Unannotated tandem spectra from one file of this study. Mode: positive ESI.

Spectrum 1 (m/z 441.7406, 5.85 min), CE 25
    70.0657	70
    72.0813	100
    86.0968	28
    104.0531	39
    133.0316	20
    150.0582	92
    181.0963	5
    183.1488	17
    184.1526	5
    208.1083	8
    209.0920	7
    211.1437	17
    229.1543	8
    249.1266	12
    278.1489	16
    296.1592	8
    321.1904	8
    339.2014	6

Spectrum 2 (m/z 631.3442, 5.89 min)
    393.2361	5
    553.3341	5
    558.3280	100
    559.3311	34
    560.3340	7
    565.8005	2

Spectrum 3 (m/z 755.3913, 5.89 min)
    360.1907	3
    393.2361	5
    441.7406	8
    553.3341	5
    558.3280	100
    559.3311	34
    560.3340	7
    631.3442	4

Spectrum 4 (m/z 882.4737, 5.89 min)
    360.1907	3
    393.2361	5
    553.3341	5
    558.3280	100
    559.3311	34
    560.3340	7
    631.3442	4
    741.3915	4
    755.3913	3

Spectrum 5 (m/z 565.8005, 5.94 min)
    431.2296	100
    431.7313	49
    509.2911	73
    509.7931	37

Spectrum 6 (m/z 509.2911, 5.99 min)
    386.7394	4
    388.7364	100
    389.7394	9

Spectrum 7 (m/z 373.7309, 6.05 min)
    356.7100	100
    357.7120	7
    361.7080	18

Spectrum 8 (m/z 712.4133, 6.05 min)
    356.7100	25
    361.7080	4
    373.7310	30
    374.7344	3
    379.7352	3
    380.7387	20
    393.7472	3
    395.7441	18
    396.7462	3
    419.7257	25
    420.7293	3
    636.3383	100
    637.3414	41
    638.3436	9
    668.3601	21
    669.3638	8

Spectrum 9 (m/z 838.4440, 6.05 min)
    373.7310	30
    374.7344	3
    379.7352	3
    380.7387	20
    393.7472	3
    395.7441	18
    396.7462	3
    419.7257	25
    420.7293	3
    636.3383	100
    637.3414	41
    638.3436	9
    712.4133	41
    713.4163	20
    714.4208	5
    746.4543	7
    747.4584	4

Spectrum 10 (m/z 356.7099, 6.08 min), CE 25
    67.9227	3
    70.0657	100
    71.0688	3
    110.0711	2
    155.1046	3
    229.1544	32
    230.1566	3
    240.1451	5
    291.1625	3
    356.7115	3

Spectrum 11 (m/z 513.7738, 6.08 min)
    364.7073	44
    366.7080	100
    367.7102	11

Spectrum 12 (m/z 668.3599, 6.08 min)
    356.7100	25
    361.7080	4
    379.7352	3
    380.7387	20
    419.7257	25
    420.7293	3
    636.3383	100
    637.3414	41
    638.3436	9

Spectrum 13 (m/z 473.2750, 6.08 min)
    473.2754	100

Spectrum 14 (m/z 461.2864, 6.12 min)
    213.1595	4
    229.1542	3
    340.7386	3
    345.2204	100
    346.2230	9

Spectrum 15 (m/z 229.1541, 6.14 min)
    213.1595	100
    214.1628	13

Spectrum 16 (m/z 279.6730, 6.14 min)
    213.1595	100
    214.1628	13
    229.1542	73
    230.1577	7

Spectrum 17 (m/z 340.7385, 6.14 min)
    229.1542	100
    230.1577	9

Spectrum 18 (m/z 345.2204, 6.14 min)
    229.1542	100
    230.1577	9
    279.6730	44

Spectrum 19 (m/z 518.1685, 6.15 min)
    213.1596	100
    214.1631	11

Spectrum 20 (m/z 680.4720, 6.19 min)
    340.7386	100
    341.7425	11

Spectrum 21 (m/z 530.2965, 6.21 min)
    530.2126	100
    530.3802	80

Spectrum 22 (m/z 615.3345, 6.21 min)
    530.2965	100
    531.2994	29
    532.3021	5

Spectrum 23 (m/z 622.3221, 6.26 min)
    552.2774	100
    553.2816	32

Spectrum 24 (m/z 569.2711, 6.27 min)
    569.2709	100

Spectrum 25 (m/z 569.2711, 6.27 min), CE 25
    70.0656	4
    86.0968	4
    217.1080	19
    245.1028	42
    273.0976	11
    291.1075	4
    358.1865	22
    386.1812	4
    404.1917	4
    551.2605	100
    569.2653	5

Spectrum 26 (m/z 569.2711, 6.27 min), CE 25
    70.0657	13
    86.0968	19
    110.0713	3
    120.0554	3
    183.1489	3
    212.1033	2
    217.1080	26
    245.1028	60
    266.1491	4
    273.0975	17
    291.1079	5
    308.1602	4
    325.1865	7
    358.1866	27
    386.1826	4
    404.1915	5
    438.2704	5
    551.2604	100

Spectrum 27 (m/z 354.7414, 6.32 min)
    354.7415	100

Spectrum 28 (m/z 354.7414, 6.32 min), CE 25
    70.0657	100
    71.0690	2
    86.0968	5
    112.0870	5
    157.1082	4
    183.1489	5
    225.1704	5
    229.1543	44
    230.1579	4
    242.1975	3
    270.1918	10
    289.1945	2
    298.1993	5
    354.7421	2

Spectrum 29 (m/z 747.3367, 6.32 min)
    666.4170	100
    667.4196	36
    668.4222	7

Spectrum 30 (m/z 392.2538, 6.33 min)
    392.2540	100

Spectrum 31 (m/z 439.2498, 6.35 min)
    400.2441	100
    401.2468	13

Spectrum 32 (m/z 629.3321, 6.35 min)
    629.3308	100

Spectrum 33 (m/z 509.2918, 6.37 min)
    357.7307	47
    358.7346	5
    380.7388	100
    381.7421	7
    434.2335	53
    435.2382	5
    473.2759	39
    474.2796	11

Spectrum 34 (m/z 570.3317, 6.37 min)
    380.7388	64
    381.7421	4
    434.2335	34
    435.2382	3
    473.2759	25
    474.2796	7
    508.2879	5
    509.2918	100
    510.2945	23

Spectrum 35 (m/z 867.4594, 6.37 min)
    380.7388	64
    381.7421	4
    434.2335	34
    435.2382	3
    473.2759	25
    474.2796	7
    508.2879	5
    509.2918	100
    510.2945	23
    570.3317	54
    571.3344	16
    838.4437	23
    839.4446	12
    840.4501	4

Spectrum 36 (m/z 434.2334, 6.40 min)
    380.7388	100
    381.7421	7

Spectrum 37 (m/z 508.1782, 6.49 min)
    194.0810	100
    195.0843	12
    340.1384	64
    341.1409	12

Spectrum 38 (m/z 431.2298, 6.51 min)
    247.1439	100
    248.1474	15

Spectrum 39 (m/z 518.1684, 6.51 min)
    194.0810	100
    195.0843	12

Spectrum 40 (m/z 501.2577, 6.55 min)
    243.0874	100
    244.0909	14

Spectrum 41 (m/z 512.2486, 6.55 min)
    243.0874	26
    244.0909	4
    501.2578	100
    502.2603	20

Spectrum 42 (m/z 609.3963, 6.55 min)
    243.0874	100
    244.0909	14
    441.2250	32
    442.2276	4
    512.2486	47
    513.2516	8

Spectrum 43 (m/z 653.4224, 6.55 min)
    243.0874	26
    244.0909	4
    441.2250	8
    501.2578	100
    502.2603	20
    512.2486	12
    513.2516	2
    609.3962	63
    610.3994	24
    611.4026	5

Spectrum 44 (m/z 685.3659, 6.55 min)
    243.0874	26
    244.0909	4
    501.2578	100
    502.2603	20
    512.2486	12
    513.2516	2
    602.3629	4
    604.3718	9
    605.3748	3
    609.3962	63
    610.3994	24
    611.4026	5
    653.4224	86
    654.4254	35
    655.4279	7

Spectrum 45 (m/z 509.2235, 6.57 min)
    509.2237	100

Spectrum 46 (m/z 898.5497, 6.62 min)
    362.2125	6
    383.2466	8
    394.7549	7
    401.7631	5
    449.7786	100
    450.7814	14
    569.2661	5
    623.4117	12
    624.4149	4
    765.4856	9
    766.4887	4

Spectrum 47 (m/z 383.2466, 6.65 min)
    362.2125	100
    363.2155	11

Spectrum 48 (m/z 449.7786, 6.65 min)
    362.2125	84
    363.2155	9
    383.2466	100
    384.2496	8
    394.7549	94
    395.7577	13
    401.7631	69
    402.7650	7

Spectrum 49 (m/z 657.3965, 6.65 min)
    329.2017	100
    330.2050	8
    394.7549	57
    395.7577	8
    480.7639	16
    481.7677	3

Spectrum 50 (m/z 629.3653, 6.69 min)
    528.2894	100

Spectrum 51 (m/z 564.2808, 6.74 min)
    229.1540	7
    351.2204	100
    352.2232	11

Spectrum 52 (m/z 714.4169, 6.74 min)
    714.4168	100

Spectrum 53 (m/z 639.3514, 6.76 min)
    574.3578	100
    575.3593	38

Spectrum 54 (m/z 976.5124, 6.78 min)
    552.3749	100
    553.3779	33
    554.3806	6

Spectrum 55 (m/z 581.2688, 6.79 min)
    581.2689	100

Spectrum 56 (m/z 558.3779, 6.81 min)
    396.3252	100
    397.3282	26

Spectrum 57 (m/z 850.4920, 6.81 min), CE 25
    704.4355	1
    850.4924	100

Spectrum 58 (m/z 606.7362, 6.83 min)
    594.7462	7
    595.7452	100
    596.7477	19

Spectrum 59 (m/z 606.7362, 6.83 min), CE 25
    86.0968	7
    254.1720	88
    255.1751	9
    261.1595	5
    539.7383	5
    552.7334	7
    567.7318	11
    568.2328	5
    573.7241	5
    576.7389	15
    577.2387	7
    582.7317	41
    583.2339	24
    591.7373	100
    592.2382	68
    597.7301	17
    598.2306	11
    606.7287	11

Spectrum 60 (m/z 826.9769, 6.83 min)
    450.2883	100
    451.2911	11
    452.2867	7

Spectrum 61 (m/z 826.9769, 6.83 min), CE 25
    155.0811	6
    183.1489	18
    211.1437	19
    217.1331	4
    229.1542	43
    230.1130	9
    230.1573	5
    252.1339	6
    324.2276	7
    337.2226	18
    338.2258	3
    342.2382	4
    365.2177	10
    552.3745	100
    553.3778	34
    554.3804	3
    594.3237	10
    595.3267	3

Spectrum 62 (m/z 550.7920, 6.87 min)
    513.2866	100
    514.2897	21

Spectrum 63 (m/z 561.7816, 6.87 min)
    550.7920	100
    551.7946	21

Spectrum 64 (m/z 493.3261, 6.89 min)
    443.2682	100
    444.2710	16

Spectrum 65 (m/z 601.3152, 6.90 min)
    402.7340	47
    403.2358	23
    534.3650	26
    535.3678	9
    586.3109	66
    586.3597	100
    587.3137	20
    587.3625	29

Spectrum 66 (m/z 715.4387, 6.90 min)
    402.7340	47
    403.2358	23
    534.3650	26
    535.3678	9
    586.3109	66
    586.3597	100
    587.3137	20
    587.3625	29
    601.3152	35
    602.3181	14
    604.3150	15
    605.3167	8
    608.3109	7

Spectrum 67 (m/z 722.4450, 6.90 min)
    309.1171	100
    310.1208	16
    443.2682	69
    444.2710	11
    493.3261	71
    494.3290	28

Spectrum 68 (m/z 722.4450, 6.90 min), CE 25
    70.0656	1
    80.2674	1
    80.2726	5
    96.8851	1
    722.4455	100

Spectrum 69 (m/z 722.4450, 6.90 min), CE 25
    70.0656	1
    80.2674	1
    80.2727	5
    722.4457	100

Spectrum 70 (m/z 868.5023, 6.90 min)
    309.1171	7
    398.3407	100
    399.3440	28
    400.3474	5
    443.2682	4
    476.7309	2
    493.3261	5

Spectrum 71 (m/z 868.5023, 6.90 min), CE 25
    98.0965	1
    868.5024	100

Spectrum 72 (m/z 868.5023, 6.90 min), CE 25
    96.4947	2
    96.5017	5
    850.4941	1
    868.5023	100

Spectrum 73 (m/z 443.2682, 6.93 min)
    129.0545	3
    309.1171	7
    398.3407	100
    399.3440	28
    400.3474	5

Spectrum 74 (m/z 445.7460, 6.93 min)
    125.0593	20
    129.0545	100
